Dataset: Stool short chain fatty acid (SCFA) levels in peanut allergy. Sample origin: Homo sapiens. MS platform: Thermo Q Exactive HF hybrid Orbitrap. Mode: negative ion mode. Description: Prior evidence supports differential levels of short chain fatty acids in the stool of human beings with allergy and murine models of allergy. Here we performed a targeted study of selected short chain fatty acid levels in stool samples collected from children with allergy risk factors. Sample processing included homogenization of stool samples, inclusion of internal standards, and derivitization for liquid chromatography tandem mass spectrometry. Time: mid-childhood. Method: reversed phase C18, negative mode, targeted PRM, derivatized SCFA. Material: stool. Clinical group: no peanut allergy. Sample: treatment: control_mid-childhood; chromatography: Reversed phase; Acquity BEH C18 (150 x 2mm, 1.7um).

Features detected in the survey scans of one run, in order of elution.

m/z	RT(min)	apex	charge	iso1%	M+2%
343.8665	8.19	2.0e4	-	-	-
213.0220	8.19	1.7e4	-	-	-
438.8733	8.19	1.6e4	-	-	-
324.8817	8.19	1.6e4	-	-	-
322.9037	8.19	1.4e4	-	-	-
297.9002	8.19	1.4e4	-	-	-
403.1002	8.20	1.5e4	-	-	-
324.0129	8.20	1.4e4	-	-	-
362.9405	8.21	2.5e4	-	-	-
165.0181	8.21	1.9e4	-	-	-
218.9339	8.21	1.5e4	-	-	-
174.9971	8.21	1.5e4	-	-	-
199.9387	8.21	1.3e4	-	-	-
363.8689	8.21	1.3e4	-	-	-
295.0794	8.21	1.0e4	-	-	-
283.1005	8.22	1.9e4	-	-	-
219.9496	8.22	1.9e4	-	-	-
208.0718	8.22	1.3e4	-	-	-
182.9875	8.22	1.3e4	-	-	-
169.0494	8.22	1.1e4	-	-	-
185.0421	8.22	8.4e3	-	-	-
209.0116	8.22	7.1e3	-	-	-
318.9784	8.22	2.6e4	-	-	-
178.8143	8.22	1.9e4	-	-	-
366.0857	8.22	1.8e4	-	-	-
235.8601	8.22	1.0e4	-	-	-
325.9005	8.22	9.6e3	-	-	-
430.9277	8.22	8.1e3	-	-	-
254.9051	8.22	8.1e3	-	-	-
321.1913	8.22	8.0e3	-	-	-
244.9848	8.22	7.4e3	-	-	-
366.9300	8.22	6.8e3	-	-	-
229.1074	8.23	1.7e4	-	-	-
291.8832	8.23	1.4e4	-	-	-
272.8984	8.23	1.3e4	-	-	-
186.9382	8.23	6.8e3	-	-	-
299.1317	8.23	1.6e4	-	-	-
329.1601	8.23	6.1e3	-	-	-
230.8992	8.23	2.2e4	-	-	-
320.9762	8.23	1.7e4	-	-	-
182.9204	8.23	6.8e3	-	-	-
200.1282	8.24	8.2e3	-	-	-
309.8790	8.24	1.6e4	-	-	-
393.1049	8.24	1.2e4	-	-	-
330.8986	8.25	1.6e4	-	-	-
307.9220	8.25	6.2e3	-	-	-
210.9827	8.25	6.7e3	-	-	-
373.1684	8.25	6.5e3	-	-	-
212.0192	8.25	6.4e3	-	-	-
322.1594	8.26	1.4e4	-	-	-
160.9140	8.26	1.2e4	-	-	-
168.0291	8.26	1.1e4	-	-	-
280.9376	8.26	8.5e3	-	-	-
160.8408	8.26	7.9e3	-	-	-
265.9100	8.26	6.6e3	-	-	-
257.9131	8.27	2.0e4	-	-	-
247.9231	8.27	1.5e4	-	-	-
156.9145	8.27	7.7e3	-	-	-
248.9181	8.27	2.7e4	-	-	-
242.8741	8.27	1.4e4	-	-	-
391.0441	8.27	1.1e4	-	-	-
350.9231	8.27	7.6e3	-	-	-
324.0598	8.27	6.6e3	-	-	-
285.1339	8.27	6.6e3	-	-	-
235.9900	8.27	8.6e3	-	-	-
233.9462	8.27	7.7e3	-	-	-
369.1371	8.28	8.3e3	-	-	-
244.8875	8.28	8.2e3	-	-	-
263.8889	8.28	6.8e3	-	-	-
297.1161	8.28	2.5e4	-	-	-
327.1094	8.28	1.2e4	-	-	-
366.8743	8.28	9.5e3	-	-	-
363.0863	8.28	7.8e3	-	-	-
390.1050	8.28	7.5e3	-	-	-
319.8885	8.28	7.5e3	-	-	-
320.8706	8.28	7.3e3	-	-	-
154.9453	8.28	6.1e3	-	-	-
165.8932	8.29	1.3e4	-	-	-
309.8695	8.29	8.0e3	-	-	-
426.8476	8.29	7.2e3	-	-	-
187.0601	8.29	6.8e3	-	-	-
393.0813	8.30	1.3e4	-	-	-
209.9345	8.30	8.7e3	-	-	-
174.9143	8.30	1.4e4	-	-	-
180.9296	8.30	9.6e3	-	-	-
274.9598	8.30	7.2e3	-	-	-
225.0476	8.30	6.5e3	-	-	-
312.8845	8.30	6.1e3	-	-	-
268.8680	8.30	6.1e3	-	-	-
243.9555	8.31	9.2e3	-	-	-
335.0930	8.31	7.3e3	-	-	-
292.9084	8.31	1.4e4	-	-	-
358.8603	8.31	1.3e4	-	-	-
290.9027	8.31	1.1e4	-	-	-
299.0258	8.31	9.5e3	-	-	-
389.8911	8.31	7.9e3	-	-	-
345.8635	8.31	6.3e3	-	-	-
265.8894	8.32	2.0e4	-	-	-
153.8673	8.32	7.7e3	-	-	-
313.8800	8.32	6.8e3	-	-	-
